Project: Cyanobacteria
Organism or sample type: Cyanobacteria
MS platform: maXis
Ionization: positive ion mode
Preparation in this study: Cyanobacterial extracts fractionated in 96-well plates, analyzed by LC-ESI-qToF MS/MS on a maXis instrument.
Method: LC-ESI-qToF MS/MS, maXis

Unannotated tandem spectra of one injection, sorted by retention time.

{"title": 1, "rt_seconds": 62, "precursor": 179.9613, "mass_to_charge": [99.9909, 100.0725, 101.0038, 102.9974, 108.9936, 114.9362, 134.9415, 135.9567, 136.0774, 136.9308, 137.0007, 138.1072, 139.9612, 140.0130, 141.0085, 145.9312, 145.9649, 148.0002, 149.9513, 162.9420, 162.9752, 163.9850], "intensity": [823, 841, 9999, 698, 769, 644, 572, 662, 966, 715, 876, 715, 841, 662, 751, 787, 698, 734, 787, 876, 2397, 930]}

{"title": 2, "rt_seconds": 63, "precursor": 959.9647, "mass_to_charge": [203.0744, 351.9271, 540.7390, 825.9896, 957.9829, 959.9670], "intensity": [471, 538, 485, 498, 1655, 9999]}

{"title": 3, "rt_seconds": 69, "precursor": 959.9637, "mass_to_charge": [171.0012, 301.1847, 373.8658, 389.2055, 697.7981, 708.3157, 734.9781, 833.6031, 957.9807, 959.9601], "intensity": [781, 643, 536, 612, 536, 582, 842, 551, 2129, 9999]}

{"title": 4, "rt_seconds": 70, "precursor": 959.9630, "mass_to_charge": [133.9821, 192.0919, 194.1303, 363.2401, 446.9882, 631.8941, 826.0009, 829.6544, 837.6536, 955.3757, 957.9888, 959.9639], "intensity": [714, 568, 633, 682, 617, 649, 665, 714, 779, 601, 2273, 9999]}

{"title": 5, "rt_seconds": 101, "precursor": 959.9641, "mass_to_charge": [301.2159, 674.7949, 714.9633, 723.7017, 820.1883, 824.5432, 857.3127, 950.8046, 958.0016, 959.9684], "intensity": [644, 593, 678, 661, 763, 661, 644, 610, 2102, 9999]}

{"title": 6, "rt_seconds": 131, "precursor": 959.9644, "mass_to_charge": [279.2014, 575.6777, 736.7220, 782.9605, 957.9825, 959.9656], "intensity": [751, 769, 698, 894, 1949, 9999]}

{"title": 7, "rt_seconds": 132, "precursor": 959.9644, "mass_to_charge": [135.0024, 293.8929, 488.3319, 616.8752, 678.7143, 798.3057, 808.0469, 940.9954, 957.9860, 959.9630], "intensity": [719, 853, 635, 619, 619, 870, 669, 602, 2358, 9999]}

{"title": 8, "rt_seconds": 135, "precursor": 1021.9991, "mass_to_charge": [74.9262, 101.0005, 471.4851, 526.5096, 528.4943, 528.9993, 531.7654, 539.9894, 543.9695, 558.4878, 943.8248, 943.9862, 944.5241, 945.0004, 945.4155, 945.9988, 946.1886, 947.0054], "intensity": [641, 1181, 539, 685, 685, 510, 699, 699, 641, 875, 554, 9999, 525, 3322, 394, 860, 583, 612]}

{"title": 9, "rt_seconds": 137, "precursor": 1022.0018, "mass_to_charge": [463.4896, 498.4867, 519.4909, 519.9901, 528.4982, 528.6032, 541.1185, 558.4848, 558.9885, 559.5020, 789.9709, 901.2594, 943.7045, 943.9879, 944.2182, 944.9879, 945.9912, 946.0430, 1007.9887, 1011.4240], "intensity": [536, 564, 674, 523, 1251, 536, 605, 550, 371, 467, 688, 536, 523, 9999, 743, 3520, 991, 578, 399, 509]}

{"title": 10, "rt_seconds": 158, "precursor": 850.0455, "mass_to_charge": [301.1708, 319.2358, 461.9868, 523.9611, 543.9812, 635.9932, 675.9690, 695.9592, 695.9959, 719.6486, 740.3784, 753.6458, 769.9774, 771.8729, 807.9941, 808.9998, 810.0190, 850.0457], "intensity": [678, 974, 609, 452, 643, 696, 974, 609, 765, 678, 609, 609, 713, 870, 9999, 1896, 435, 4433]}

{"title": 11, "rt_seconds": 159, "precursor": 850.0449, "mass_to_charge": [248.9190, 261.1488, 320.9236, 342.9272, 393.4498, 441.9948, 482.0014, 524.0052, 525.0901, 578.7619, 675.9859, 676.9763, 693.6927, 695.9718, 757.2891, 807.8430, 807.9963, 809.0064, 810.0145, 850.0450], "intensity": [685, 881, 763, 724, 1037, 822, 842, 783, 1076, 763, 1350, 646, 822, 548, 685, 743, 9999, 2152, 1056, 6303]}

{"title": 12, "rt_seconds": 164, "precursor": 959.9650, "mass_to_charge": [280.1667, 301.2088, 420.8144, 693.7766, 784.7380, 824.8629, 846.9707, 905.5247, 941.5048, 957.9805, 959.9643], "intensity": [665, 647, 665, 906, 795, 739, 684, 758, 647, 1793, 9999]}

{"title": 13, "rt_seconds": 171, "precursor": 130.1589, "mass_to_charge": [91.0512, 97.0161, 98.0933, 98.9598, 98.9844, 107.9902, 112.9567, 113.9530, 114.9681, 116.9442, 116.9744, 117.0174, 117.0472, 118.9674, 120.9664, 126.9691, 130.1588], "intensity": [656, 672, 1047, 594, 594, 734, 500, 609, 641, 734, 594, 656, 906, 562, 609, 547, 9999]}

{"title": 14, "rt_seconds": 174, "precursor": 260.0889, "mass_to_charge": [91.0189, 101.0245, 105.0713, 141.9531, 146.9621, 148.9375, 164.1507, 166.0098, 171.1209, 172.0699, 178.9408, 179.9673, 181.0797, 182.0801, 183.0617, 184.0308, 187.0307, 193.0005, 197.9507, 197.9733, 200.0875, 203.0346, 204.8167, 211.1137, 214.1174, 215.0824, 216.9604, 217.0543, 218.0406, 219.0972, 228.0621, 242.0772, 251.0052, 258.1310, 258.2525, 260.0895], "intensity": [454, 345, 321, 352, 399, 329, 321, 337, 446, 415, 352, 587, 478, 321, 407, 728, 360, 329, 352, 384, 352, 329, 329, 329, 329, 352, 399, 368, 446, 1128, 1291, 564, 329, 634, 399, 9999]}

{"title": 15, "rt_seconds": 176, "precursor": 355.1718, "mass_to_charge": [109.1058, 121.0606, 122.0942, 125.0611, 133.0621, 135.1017, 152.0824, 156.1095, 156.1344, 161.1403, 167.0731, 177.1932, 181.1199, 193.0419, 206.0376, 210.0162, 211.0905, 221.1107, 237.1632, 239.1012, 241.1120, 268.1650, 269.9901, 278.0983, 279.1938, 280.1857, 291.1844, 297.1259, 298.1025, 303.0284, 313.1028, 315.0746, 336.0827, 353.1459, 353.2201, 355.1737], "intensity": [946, 743, 777, 810, 726, 810, 777, 777, 760, 912, 845, 794, 743, 997, 760, 895, 743, 726, 845, 726, 794, 743, 760, 1655, 1554, 743, 861, 794, 810, 946, 760, 794, 828, 912, 1182, 9999]}

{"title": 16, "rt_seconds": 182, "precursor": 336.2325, "mass_to_charge": [105.0709, 108.0874, 118.9501, 145.0478, 148.0426, 148.1080, 150.0472, 153.0560, 161.0772, 161.0974, 174.0572, 177.2065, 186.0874, 191.1139, 192.1112, 195.1104, 198.0796, 198.8619, 203.1084, 215.1613, 220.9658, 226.0090, 247.0761, 257.9791, 260.0857, 265.0940, 268.0901, 299.1777, 300.2739, 300.7850, 318.2004, 319.1682, 334.1423, 334.2329, 334.2774, 336.2310], "intensity": [2486, 751, 823, 912, 823, 734, 734, 787, 930, 805, 751, 787, 1413, 805, 894, 805, 1037, 734, 966, 859, 751, 823, 823, 787, 1288, 876, 894, 894, 823, 930, 787, 769, 787, 769, 876, 9999]}

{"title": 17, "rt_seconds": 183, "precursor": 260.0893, "mass_to_charge": [100.0745, 113.0640, 114.0587, 132.0790, 150.1057, 156.0797, 156.1294, 162.0552, 166.0995, 171.9994, 179.0872, 181.0774, 181.1118, 183.1327, 185.1137, 186.0874, 188.0363, 191.0450, 193.0945, 198.0992, 202.1183, 206.0233, 207.0673, 216.1355, 219.0992, 228.0645, 229.0643, 237.1070, 242.0989, 242.1288, 244.1389, 246.0509, 258.1128, 258.1472, 258.2044, 260.0894], "intensity": [973, 332, 394, 417, 479, 417, 325, 603, 440, 317, 379, 332, 410, 340, 749, 355, 564, 371, 325, 325, 355, 348, 379, 379, 2434, 9999, 1313, 541, 379, 379, 325, 379, 379, 897, 587, 7343]}

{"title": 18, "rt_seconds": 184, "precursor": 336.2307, "mass_to_charge": [105.0700, 111.0477, 132.0790, 134.0950, 140.1163, 147.0851, 148.1132, 158.1138, 179.9636, 183.0993, 197.1143, 197.9752, 199.0106, 202.9977, 206.0947, 206.1261, 207.1103, 209.1172, 216.1403, 220.0997, 228.0616, 231.1136, 241.0688, 255.1784, 259.9890, 265.0939, 275.9881, 277.1134, 291.1016, 294.9207, 300.1182, 300.2772, 327.3951, 334.1298, 334.2459, 336.2311], "intensity": [815, 780, 674, 1081, 868, 868, 886, 975, 1418, 886, 762, 709, 851, 691, 691, 940, 833, 727, 709, 709, 709, 922, 868, 780, 940, 691, 727, 691, 815, 798, 727, 851, 1135, 1028, 1135, 9999]}

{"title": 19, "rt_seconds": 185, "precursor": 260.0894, "mass_to_charge": [219.1001, 228.0624, 229.0643, 230.0765, 258.1172, 258.1484, 260.0887], "intensity": [1642, 9999, 992, 312, 467, 417, 9193]}

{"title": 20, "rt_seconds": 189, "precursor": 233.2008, "mass_to_charge": [105.0697, 114.0928, 119.0499, 147.1021, 162.1231, 162.1474, 182.0506, 187.0859, 197.1926, 205.0218, 205.0816, 214.1756, 217.1833, 218.1317, 231.1847, 231.2059, 233.2016], "intensity": [2319, 835, 576, 547, 461, 835, 706, 519, 605, 576, 533, 504, 951, 648, 576, 807, 9999]}

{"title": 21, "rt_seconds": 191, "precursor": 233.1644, "mass_to_charge": [92.9890, 105.0726, 106.0773, 121.0947, 122.0942, 123.0991, 135.0485, 137.0566, 138.9598, 141.0747, 147.1044, 150.1057, 159.1204, 160.0532, 161.0897, 162.1296, 163.1195, 175.1485, 189.0558, 190.1245, 207.0816, 216.1783, 223.2734, 231.0001, 231.1271, 233.1631], "intensity": [3704, 9999, 4350, 4537, 4072, 4444, 4072, 3610, 3426, 4166, 4350, 4628, 3516, 3794, 3610, 5184, 3426, 3888, 4537, 5462, 3332, 3332, 6017, 3888, 3426, 6942]}

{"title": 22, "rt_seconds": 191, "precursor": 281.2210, "mass_to_charge": [103.9906, 111.0414, 120.0902, 124.9944, 125.1346, 141.0618, 151.1234, 152.0701, 165.0597, 165.1270, 169.0495, 178.1189, 183.1289, 184.0917, 194.1607, 204.1250, 205.0559, 205.1313, 211.1408, 216.0584, 232.1358, 233.0981, 234.1232, 236.1130, 237.1066, 241.2030, 249.1419, 252.1432, 252.2048, 259.0270, 261.1133, 262.1218, 279.1331, 279.1540, 279.1911, 281.2212], "intensity": [638, 443, 562, 486, 486, 821, 1092, 497, 465, 486, 584, 768, 465, 497, 530, 476, 476, 4108, 778, 508, 497, 530, 486, 508, 454, 519, 562, 497, 508, 573, 530, 854, 692, 692, 951, 9999]}

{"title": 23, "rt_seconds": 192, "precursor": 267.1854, "mass_to_charge": [85.9107, 100.0744, 105.0710, 107.0635, 133.1011, 143.0894, 149.0553, 159.1203, 167.0704, 167.0910, 180.0980, 188.9435, 189.0639, 190.0229, 191.1014, 192.0283, 204.8792, 210.1546, 217.0541, 222.0972, 226.0926, 229.2187, 233.1102, 233.1649, 242.0183, 244.0661, 247.1353, 248.0953, 249.1550, 251.1281, 252.1036, 253.0937, 263.3274, 264.7536, 265.1453, 267.1854], "intensity": [284, 277, 971, 277, 315, 271, 523, 290, 271, 277, 347, 271, 353, 277, 315, 271, 303, 284, 328, 284, 290, 277, 655, 328, 315, 353, 328, 277, 277, 284, 296, 353, 284, 296, 1003, 9999]}

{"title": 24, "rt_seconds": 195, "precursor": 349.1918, "mass_to_charge": [51.9788, 103.0530, 105.0385, 105.0702, 109.9953, 119.0869, 133.0759, 136.0798, 140.0765, 141.0558, 144.1120, 158.0842, 163.0713, 167.0679, 179.0701, 189.0996, 203.1083, 216.1023, 227.1054, 233.0829, 253.1920, 257.1204, 274.1857, 283.0977, 285.1758, 303.7772, 313.1768, 315.1511, 320.0257, 321.0555, 329.1982, 330.2209, 346.2597, 347.1139, 347.1811, 349.1898], "intensity": [428, 444, 335, 950, 350, 389, 397, 350, 358, 335, 413, 350, 506, 397, 342, 342, 405, 335, 350, 342, 350, 373, 342, 366, 342, 459, 335, 373, 381, 389, 428, 389, 342, 358, 708, 9999]}

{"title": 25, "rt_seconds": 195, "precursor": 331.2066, "mass_to_charge": [95.0462, 105.0691, 110.0600, 124.0749, 135.0439, 135.0902, 142.0764, 160.1086, 163.1093, 164.1075, 169.1246, 180.9967, 188.1238, 194.1413, 198.0964, 205.0845, 209.1463, 217.1041, 219.1293, 219.1559, 226.1167, 233.1164, 235.9847, 242.2600, 259.1168, 262.0952, 269.1829, 270.1608, 271.1624, 294.1521, 297.1740, 299.8803, 314.1214, 329.1707, 329.2109, 331.2042], "intensity": [968, 948, 778, 740, 797, 835, 721, 911, 911, 948, 721, 778, 740, 911, 778, 797, 929, 721, 835, 721, 740, 835, 797, 721, 1044, 1196, 1404, 1688, 759, 816, 721, 778, 1025, 3130, 9999, 5502]}

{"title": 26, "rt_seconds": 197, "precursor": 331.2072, "mass_to_charge": [83.0135, 105.0676, 121.1000, 133.0988, 137.0589, 149.0006, 155.0073, 155.0767, 165.1389, 172.1351, 185.1090, 189.1241, 196.1152, 203.0827, 219.1042, 219.1794, 225.1181, 229.1283, 237.1693, 239.1750, 255.1084, 256.0693, 263.1078, 269.1469, 272.1625, 276.1996, 285.1052, 287.1116, 293.1732, 305.2497, 312.3846, 327.3085, 329.1337, 329.1683, 329.2186, 329.3786], "intensity": [951, 675, 705, 660, 660, 568, 920, 660, 537, 675, 705, 568, 675, 583, 613, 813, 598, 552, 613, 736, 552, 598, 598, 552, 767, 705, 751, 568, 660, 690, 859, 552, 552, 629, 9999, 936]}

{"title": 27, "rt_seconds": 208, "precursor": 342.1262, "mass_to_charge": [105.0691, 133.1035, 142.9556, 144.0714, 146.1140, 155.0420, 167.0088, 173.1000, 173.1393, 175.0959, 181.1226, 207.1389, 214.1173, 220.1352, 235.1202, 240.1673, 255.0813, 263.2145, 264.1259, 265.1025, 266.1871, 275.1555, 278.1285, 279.1260, 280.1243, 296.2209, 315.1939, 316.2061, 324.2536, 326.1893, 339.2770, 340.0679, 340.1902, 340.2370, 340.2713, 342.1253], "intensity": [196, 210, 182, 289, 191, 196, 261, 228, 242, 298, 219, 191, 224, 233, 182, 182, 238, 238, 186, 191, 196, 210, 1338, 526, 275, 205, 191, 186, 186, 270, 186, 219, 960, 475, 200, 9999]}

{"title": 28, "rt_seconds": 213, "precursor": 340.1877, "mass_to_charge": [109.0688, 113.0999, 122.1008, 123.0748, 123.1145, 135.0022, 140.1188, 142.1167, 158.1187, 218.1111, 221.9608, 235.1262, 239.1104, 240.2280, 241.0440, 248.0843, 251.7877, 257.1246, 260.0851, 261.1178, 266.8661, 268.1356, 275.1983, 292.0871, 295.1975, 299.0364, 302.1212, 304.0165, 311.2144, 316.1493, 322.2440, 323.3096, 333.1096, 338.1740, 338.2715, 340.1877], "intensity": [616, 478, 573, 467, 414, 552, 435, 403, 892, 414, 467, 594, 414, 690, 414, 488, 456, 679, 616, 552, 414, 531, 520, 435, 594, 478, 414, 467, 414, 456, 424, 605, 499, 1030, 1167, 9999]}

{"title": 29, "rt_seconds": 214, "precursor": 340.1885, "mass_to_charge": [106.0629, 109.0621, 126.0491, 131.0859, 140.1001, 141.1196, 144.0762, 151.1217, 156.1045, 158.1227, 159.1179, 171.1104, 181.1600, 187.1123, 189.0667, 209.1230, 217.1246, 230.0602, 239.1289, 240.2258, 241.9038, 267.0027, 275.0530, 277.1796, 281.1468, 291.1966, 296.1318, 301.0587, 310.8774, 337.2783, 338.2458, 338.2686, 340.1871], "intensity": [871, 1428, 627, 644, 644, 889, 610, 627, 679, 767, 714, 1185, 610, 644, 749, 767, 679, 697, 627, 1463, 767, 627, 627, 714, 714, 697, 749, 540, 662, 1185, 767, 1115, 9999]}

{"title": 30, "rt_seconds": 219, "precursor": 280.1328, "mass_to_charge": [123.0792, 128.0434, 131.0882, 137.0636, 151.0753, 167.1477, 177.9066, 180.0767, 181.0861, 182.0962, 197.1311, 199.9411, 203.1002, 204.1109, 207.1001, 208.0738, 208.1091, 209.0943, 210.0921, 215.0824, 223.0981, 224.1439, 235.1294, 236.7803, 237.1165, 245.2031, 250.1199, 252.1407, 253.1404, 280.1321], "intensity": [791, 697, 1638, 979, 772, 979, 678, 715, 829, 772, 678, 659, 4746, 715, 942, 772, 1243, 697, 1789, 772, 1450, 885, 1526, 697, 1243, 715, 659, 1450, 697, 9999]}
